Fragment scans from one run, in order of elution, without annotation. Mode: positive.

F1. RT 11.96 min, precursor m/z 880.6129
90.9771  8
129.9862  3
158.9647  14
200.9542  3
226.9520  57
243.9424  3
256.9622  2
265.9633  37
266.9614  4
270.9763  3
294.9440  3
333.9514  3
362.9281  13
401.9385  16
430.9125  9
469.9242  9
537.9166  4
861.2717  5
880.6128  100

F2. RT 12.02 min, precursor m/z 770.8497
158.9645  13
226.9516  100
294.9393  6
362.9277  22
430.9125  13

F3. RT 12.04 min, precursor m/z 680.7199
90.9779  5
158.9645  6
200.9532  3
216.9226  9
226.9494  15
270.9729  3
337.0689  3
337.1048  22
338.1046  4
365.0912  4
365.1373  57
366.1384  12
410.8581  3
665.9570  7
666.2040  11
666.4564  6
666.7091  6
680.7182  100

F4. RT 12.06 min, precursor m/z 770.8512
90.9769  7
158.9643  15
226.9513  100
294.9391  9
362.9276  19
430.9131  14

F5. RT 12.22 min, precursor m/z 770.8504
90.9760  14
158.9645  25
226.9519  100
288.9238  14
294.9404  7
362.9254  17
418.8758  6
430.9164  12

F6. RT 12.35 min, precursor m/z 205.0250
84.9597  100
98.9864  39
102.9698  18
116.9972  34
120.9810  10
135.0078  14
144.9927  22
153.0190  13
163.0026  19
174.9857  9
181.0131  9

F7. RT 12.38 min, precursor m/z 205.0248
84.9591  100
98.9861  52
102.9686  16
105.0461  5
116.9973  31
120.9830  8
132.9682  4
135.0071  13
138.9635  7
144.9917  23
150.9826  6
153.0192  6
156.9765  11
158.9925  6
163.0032  31
174.9843  12
178.9497  5
181.0124  5
184.9693  11

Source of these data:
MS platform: impact
Run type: blank
Method: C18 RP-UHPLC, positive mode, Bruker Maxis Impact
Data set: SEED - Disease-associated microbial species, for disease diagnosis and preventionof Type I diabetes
